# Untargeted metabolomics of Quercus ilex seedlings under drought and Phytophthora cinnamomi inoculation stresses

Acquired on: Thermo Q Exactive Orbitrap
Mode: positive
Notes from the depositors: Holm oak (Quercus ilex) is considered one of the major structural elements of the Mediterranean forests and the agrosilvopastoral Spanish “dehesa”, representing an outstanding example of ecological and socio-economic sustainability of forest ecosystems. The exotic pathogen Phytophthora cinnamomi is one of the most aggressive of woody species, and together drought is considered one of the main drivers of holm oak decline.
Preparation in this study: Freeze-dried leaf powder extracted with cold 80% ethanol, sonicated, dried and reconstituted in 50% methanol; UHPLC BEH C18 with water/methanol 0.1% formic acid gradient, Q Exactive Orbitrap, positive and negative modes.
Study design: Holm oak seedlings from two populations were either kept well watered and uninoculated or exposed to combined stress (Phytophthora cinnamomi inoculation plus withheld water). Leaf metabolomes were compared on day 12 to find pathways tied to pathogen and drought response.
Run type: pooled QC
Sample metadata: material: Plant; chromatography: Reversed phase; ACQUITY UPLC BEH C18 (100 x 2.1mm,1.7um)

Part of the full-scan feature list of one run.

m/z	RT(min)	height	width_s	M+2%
116.986	2.39	3.1e6	6	-
327.071	2.40	2.1e6	5	-
153.018	2.40	1.3e6	6	-
129.054	2.42	4.6e6	4	-
200.092	2.46	7.5e6	9	-
129.054	2.48	5.2e6	46	-
203.139	2.50	2.0e6	15	-
112.075	2.50	1.4e6	15	-
180.063	2.50	6.2e6	13	-
333.115	2.50	1.3e6	14	-
185.042	2.54	5.4e6	9	-
113.060	2.55	1.9e6	9	-
175.036	2.55	1.8e6	9	-
123.044	2.56	1.7e6	10	-
153.054	2.56	1.4e6	9	-
161.981	2.56	1.3e6	171	-
171.065	2.59	1.5e6	7	-
355.099	2.59	1.4e6	5	-
177.992	2.59	1.6e6	158	-
303.086	2.64	4.6e6	4	-
347.131	2.64	1.5e6	5	-
281.106	2.67	3.8e6	4	5
134.996	2.67	2.0e6	98	-
220.118	2.68	8.1e6	8	-
104.963	2.68	2.6e6	173	-
157.083	2.68	1.8e6	7	-
817.108	2.71	1.5e6	4	13
134.996	2.72	2.1e6	3	-
134.996	2.76	2.2e6	2	-
453.138	2.77	1.4e6	8	-
437.107	2.79	5.1e6	5	3
443.159	2.80	1.6e6	3	-
487.084	2.83	3.6e6	4	4
465.102	2.83	2.1e6	4	-
313.055	2.84	4.7e6	4	-
134.996	2.84	2.4e6	6	-
421.076	2.84	2.1e6	3	-
753.165	2.84	1.8e6	4	11
447.092	2.84	1.4e6	4	-
770.192	2.84	1.4e6	4	13
482.129	2.84	5.2e6	5	-
217.104	2.84	2.0e6	9	-
169.049	2.86	2.2e6	7	-
127.075	2.88	2.2e6	5	-
167.068	2.88	3.2e6	6	-
145.086	2.89	5.7e6	6	-
206.045	2.90	1.2e7	8	-
134.996	2.90	2.5e6	4	-
196.003	2.91	4.1e6	84	-
213.076	2.92	1.5e6	7	-
883.207	2.96	1.4e6	4	19
303.105	2.97	3.5e6	6	-
141.958	2.97	1.7e6	202	-
298.149	2.97	1.6e6	5	-
326.181	2.97	1.4e6	4	-
368.097	2.99	6.8e6	3	3
157.083	2.99	5.5e6	6	-
595.144	2.99	2.4e6	4	8
134.996	3.01	2.7e6	9	-
102.128	3.01	2.0e6	6	-
404.155	3.02	3.3e6	7	-
332.134	3.02	1.7e6	7	-
440.134	3.02	1.5e6	3	-
384.114	3.03	1.4e6	4	-
421.112	3.05	1.9e6	10	-
591.149	3.05	1.6e6	3	-
347.131	3.05	1.4e6	6	-
427.102	3.07	2.8e6	8	-
151.039	3.07	2.0e6	10	-
578.139	3.08	1.4e6	21	-
229.107	3.10	2.0e6	3	-
102.970	3.10	1.7e6	3	-
867.212	3.11	4.0e6	4	16
452.118	3.11	1.3e6	8	-
465.102	3.12	2.0e6	8	-
102.970	3.12	1.8e6	3	-
118.065	3.12	2.4e6	5	-
132.081	3.12	2.0e6	5	-
159.091	3.13	3.0e6	5	-
127.039	3.13	6.4e6	6	-
367.149	3.13	4.2e6	6	-
146.060	3.13	4.1e6	5	-
272.196	3.13	3.6e6	4	-
144.081	3.13	2.2e6	5	-
116.986	3.14	6.5e6	48	-
783.239	3.14	2.4e6	3	15
589.202	3.15	2.0e6	5	-
231.170	3.16	2.6e6	5	-
141.054	3.16	1.8e6	5	-
407.094	3.16	2.7e6	3	-
385.112	3.16	2.1e6	6	-
430.170	3.17	2.5e6	3	-
421.167	3.17	2.3e6	6	-
402.139	3.17	2.1e6	3	-
102.970	3.18	1.5e6	2	-
102.091	3.22	5.3e6	4	-
192.065	3.22	3.4e6	4	-
577.133	3.24	2.5e6	20	-
156.102	3.24	2.1e6	5	-
127.039	3.24	6.3e6	111	-
601.131	3.24	5.6e6	8	8
539.186	3.24	1.5e6	3	-
245.044	3.24	1.4e6	4	-
234.206	3.25	1.6e6	4	-
188.164	3.26	1.6e6	4	-
206.175	3.26	2.6e6	4	-
102.970	3.26	1.5e6	2	-
153.127	3.27	1.2e7	4	-
135.117	3.27	6.8e6	4	-
211.130	3.27	3.3e6	4	-
107.085	3.27	1.3e6	5	-
134.996	3.28	2.8e6	14	-
247.060	3.29	1.7e6	6	-
129.054	3.30	4.0e6	57	-
157.083	3.30	3.8e6	4	-
135.101	3.30	1.7e6	4	-
227.125	3.31	2.9e6	4	-
185.078	3.31	2.8e6	4	-
169.122	3.31	2.1e6	5	-
361.110	3.32	4.0e6	5	-
144.081	3.33	5.0e6	4	-
333.115	3.36	2.9e6	4	12
437.107	3.36	1.7e6	3	-
116.986	3.36	7.5e6	17	-
251.089	3.36	5.4e6	4	-
137.059	3.36	2.0e6	7	-
102.970	3.36	1.5e6	5	-
134.996	3.37	3.0e6	2	-
311.160	3.38	3.0e6	5	-
265.068	3.38	1.4e6	4	-
243.086	3.38	2.9e6	4	-
391.102	3.39	1.4e6	5	-
307.168	3.40	2.3e6	4	-
149.012	3.41	3.8e6	29	-
134.996	3.41	3.0e6	4	-
377.141	3.42	2.6e6	4	-
373.183	3.42	1.8e6	4	-
209.153	3.42	1.3e6	5	-
302.123	3.43	1.1e7	5	-
324.105	3.43	6.0e6	5	-
136.073	3.43	3.2e6	3	-
495.168	3.44	4.1e6	5	-
427.120	3.44	1.4e6	4	-
593.128	3.45	1.9e6	5	-
146.060	3.45	1.3e6	4	-
374.144	3.45	5.2e6	3	-
87.080	3.45	4.7e6	36	-
211.057	3.45	2.3e6	3	-
347.181	3.45	1.9e6	4	-
402.154	3.46	1.4e6	2	-
867.212	3.47	6.2e6	6	20
281.099	3.47	2.6e6	3	-
408.050	3.47	1.5e6	6	-
307.168	3.47	1.9e6	3	-
151.039	3.48	1.4e6	3	-
375.038	3.48	1.4e6	6	-
455.098	3.49	2.8e6	4	-
634.075	3.49	2.3e6	4	-
207.065	3.49	1.3e6	5	-
121.065	3.50	3.2e6	5	-
503.190	3.50	1.4e6	3	-
165.054	3.50	7.3e6	5	-
258.170	3.50	6.2e6	3	-
273.075	3.50	4.8e6	5	-
391.157	3.50	3.8e6	4	-
72.770	3.50	2.8e6	5	-
111.044	3.50	2.7e6	35	-
674.222	3.50	2.1e6	5	-
235.093	3.50	1.9e6	3	-
391.010	3.50	1.7e6	5	-
455.600	3.50	1.5e6	4	-
383.094	3.50	1.5e6	4	-
581.165	3.50	1.4e6	3	-
327.026	3.50	1.4e6	4	-
152.047	3.50	1.4e6	7	35
600.138	3.50	1.3e6	3	-
175.119	3.50	1.3e6	4	-
317.102	3.50	1.3e6	7	-
579.149	3.51	1.1e7	4	-
153.054	3.51	6.6e6	5	-
207.048	3.51	1.9e6	3	-
599.114	3.51	1.6e6	4	-
151.039	3.51	1.6e6	3	-
427.101	3.51	1.4e6	4	-
119.049	3.51	2.3e6	4	-
361.089	3.52	4.4e6	4	-
132.958	3.52	2.1e6	268	-
156.102	3.52	2.1e6	4	-
134.996	3.52	1.6e6	3	-
629.186	3.52	1.6e6	3	-
339.107	3.53	1.0e7	4	-
187.132	3.53	1.4e6	3	-
227.125	3.53	3.1e6	4	-
384.164	3.53	2.2e6	3	-
346.185	3.53	1.5e6	3	-
465.157	3.54	1.0e7	4	4
318.154	3.54	3.0e6	3	-
134.996	3.54	2.6e6	2	-
323.110	3.54	2.6e6	3	-
285.094	3.54	1.4e6	3	-
179.070	3.55	3.6e6	4	-
137.071	3.55	1.3e6	3	-
331.102	3.55	3.1e6	3	-
261.130	3.55	2.1e6	5	-
137.059	3.56	2.9e6	8	-
203.127	3.57	1.6e6	4	-
134.996	3.59	3.2e6	5	-
163.075	3.59	2.2e6	4	-
507.168	3.59	2.0e6	4	-
102.970	3.59	1.5e6	9	-
395.144	3.60	2.8e6	4	-
361.110	3.60	2.4e6	4	-
227.091	3.60	1.5e6	4	-
213.075	3.61	2.0e6	3	-
325.125	3.64	1.8e6	3	-
563.154	3.65	8.1e6	4	7
581.164	3.65	4.1e6	4	8
213.112	3.65	3.6e6	3	-
258.170	3.65	1.4e6	3	-
427.157	3.65	1.5e6	3	-
189.052	3.66	2.3e6	3	-
442.149	3.66	1.5e6	3	-
357.285	3.67	3.3e6	3	-
167.070	3.68	7.4e6	4	-
207.062	3.69	1.6e6	3	-
389.141	3.70	1.5e6	3	-
134.996	3.70	3.0e6	2	-
227.125	3.70	1.5e6	4	-
315.071	3.70	1.4e6	7	-
209.153	3.71	5.6e6	3	-
429.209	3.71	3.4e6	3	-
209.114	3.71	1.5e6	3	-
151.111	3.71	1.4e6	4	-
595.144	3.71	3.7e6	4	9
305.065	3.71	2.3e6	6	-
115.075	3.71	1.8e6	3	-
169.049	3.72	4.2e6	4	-
375.107	3.72	1.6e6	5	-
165.091	3.72	1.3e6	4	-
259.165	3.73	2.6e6	3	-
347.131	3.74	1.2e7	3	2
281.148	3.74	3.4e6	5	-
342.175	3.74	2.5e6	3	-
227.091	3.74	3.8e6	3	-
243.170	3.74	2.6e6	6	-
265.152	3.74	1.9e6	6	-
209.081	3.75	4.9e6	3	-
425.105	3.75	4.7e6	3	-
107.049	3.75	2.6e6	3	-
385.112	3.75	2.4e6	3	-
221.078	3.76	9.8e6	3	-
420.149	3.76	3.9e6	3	-
134.996	3.76	3.3e6	3	-
244.154	3.76	3.0e6	3	-
199.096	3.76	6.0e6	3	-
883.207	3.76	1.5e6	6	17
351.105	3.76	1.4e6	4	-
154.086	3.77	2.4e6	3	-
346.149	3.77	1.3e6	3	-
162.055	3.77	2.0e6	3	-
294.178	3.78	2.9e6	3	-
272.196	3.78	2.3e6	3	-
304.139	3.78	8.1e6	4	2
137.060	3.78	5.1e6	3	-
326.121	3.78	4.0e6	4	-
267.156	3.78	2.4e6	3	-
601.131	3.78	1.5e6	3	-
262.201	3.78	1.4e6	3	-
303.122	3.79	1.6e6	3	-
123.044	3.80	2.2e6	5	-
507.110	3.80	8.6e6	3	5
485.128	3.80	2.1e6	3	-
502.155	3.80	2.0e6	3	-
479.173	3.81	7.4e6	3	5
391.157	3.81	2.9e6	8	-
315.071	3.81	1.4e6	4	-
265.141	3.81	1.3e6	3	-
457.191	3.81	1.3e6	3	-
217.097	3.81	1.3e6	3	-
443.152	3.82	2.6e6	3	-
191.143	3.82	1.7e6	6	-
165.054	3.82	1.5e6	4	-
179.034	3.83	2.5e6	3	-
263.125	3.83	1.5e6	3	-
205.122	3.84	6.2e6	3	-
223.132	3.84	2.7e6	3	-
463.157	3.84	2.5e6	3	5
227.091	3.84	2.2e6	4	-
147.044	3.84	2.8e6	4	-
229.141	3.85	1.7e6	3	-
179.070	3.85	1.3e6	8	-
199.057	3.86	4.9e6	3	-
167.070	3.86	3.2e6	4	-
251.089	3.86	2.6e6	3	-
229.107	3.86	2.3e6	3	-
211.096	3.86	1.9e6	3	-
427.120	3.87	1.5e6	3	-
438.102	3.88	1.4e6	3	-
867.212	3.89	6.5e6	4	15
222.076	3.89	4.5e6	3	-
406.110	3.89	4.4e6	3	-
211.130	3.89	3.1e6	3	-
317.101	3.89	2.5e6	4	-
493.167	3.89	2.4e6	3	-
267.156	3.89	2.3e6	3	-
151.111	3.89	1.3e6	8	-
135.117	3.89	5.1e6	4	-
107.085	3.89	2.6e6	3	-
185.117	3.89	1.4e6	4	-
171.138	3.89	1.3e6	4	-
227.125	3.90	2.2e6	3	-
153.127	3.91	8.9e6	4	-
134.996	3.91	3.4e6	9	-
373.183	3.91	2.8e6	4	-
156.102	3.91	1.9e6	3	-
179.034	3.93	3.0e6	3	-
134.996	3.93	3.5e6	2	-
441.136	3.94	3.0e6	3	-
153.018	3.94	2.0e6	5	-
288.216	3.94	1.8e6	3	-
260.185	3.94	1.7e6	3	-
315.071	3.94	5.1e6	4	-
429.209	3.94	4.7e6	3	3
209.114	3.94	2.6e6	3	-
169.049	3.95	1.3e6	5	-
467.188	3.96	7.7e6	3	5
477.099	3.96	2.7e6	4	-
449.162	3.96	1.9e6	3	-
247.132	3.96	1.4e6	3	-
131.070	3.97	5.6e6	3	-
281.147	3.97	2.5e6	3	-
462.232	3.97	2.3e6	3	-
259.165	3.97	2.0e6	3	-
177.075	3.97	1.7e6	3	-
194.102	3.97	1.6e6	3	-
521.183	3.97	1.6e6	4	-
404.133	3.98	1.3e6	3	-
731.160	3.99	6.3e6	3	12
441.081	3.99	4.3e6	3	4
163.075	3.99	1.4e6	10	-
344.133	4.00	5.7e6	3	-
438.102	4.00	2.1e6	3	-
403.157	4.00	1.4e6	4	-
349.089	4.01	4.2e6	3	-
347.133	4.01	1.7e6	3	-
451.122	4.01	1.4e6	3	-
135.117	4.01	7.5e6	3	-
185.081	4.01	6.6e6	3	-
439.123	4.01	4.1e6	3	-
134.996	4.01	3.5e6	2	-
581.165	4.01	3.3e6	3	9
421.112	4.01	2.4e6	3	-
216.088	4.01	2.1e6	3	-
461.105	4.01	1.6e6	3	-
211.130	4.02	1.0e7	3	-
305.157	4.02	2.0e6	5	-
109.101	4.02	1.3e6	7	-
281.099	4.03	9.8e6	2	-
231.112	4.03	3.7e6	3	-
259.117	4.03	2.6e6	3	-
317.101	4.03	1.8e6	3	-
167.070	4.03	1.4e6	3	-
147.044	4.04	2.8e6	5	-
261.087	4.04	1.7e6	3	-
474.217	4.04	1.3e6	3	-
521.183	4.05	1.7e6	3	-
227.125	4.05	1.4e6	3	-
371.167	4.05	1.3e6	4	-
156.102	4.06	1.0e7	3	-
351.154	4.06	4.1e6	2	-
193.086	4.06	4.4e6	2	5
395.131	4.06	3.5e6	2	-
358.112	4.06	2.5e6	3	-
403.102	4.06	2.0e6	3	-
204.159	4.07	3.1e6	3	-
151.111	4.07	2.8e6	4	-
232.190	4.07	1.9e6	3	-
434.165	4.07	1.5e6	2	-
133.101	4.07	1.4e6	4	-
123.117	4.07	1.3e6	5	-
649.212	4.07	1.3e6	3	-
391.157	4.07	1.4e6	3	-
209.114	4.08	4.4e6	4	-
293.029	4.09	3.9e6	3	-
225.123	4.09	2.6e6	3	-
184.097	4.09	2.1e6	3	-
385.146	4.09	1.5e6	3	-
731.160	4.10	2.5e6	3	14
438.102	4.10	2.5e6	2	-
275.091	4.10	2.2e6	3	-
349.091	4.11	1.6e6	3	-
165.091	4.12	2.8e6	3	-
319.150	4.13	4.4e6	3	-
449.162	4.13	2.3e6	2	-
185.078	4.13	8.3e6	3	-
182.081	4.13	3.6e6	3	-
501.157	4.13	3.0e6	3	-
140.070	4.13	2.7e6	3	-
347.181	4.13	1.8e6	2	-
496.202	4.13	1.4e6	2	-
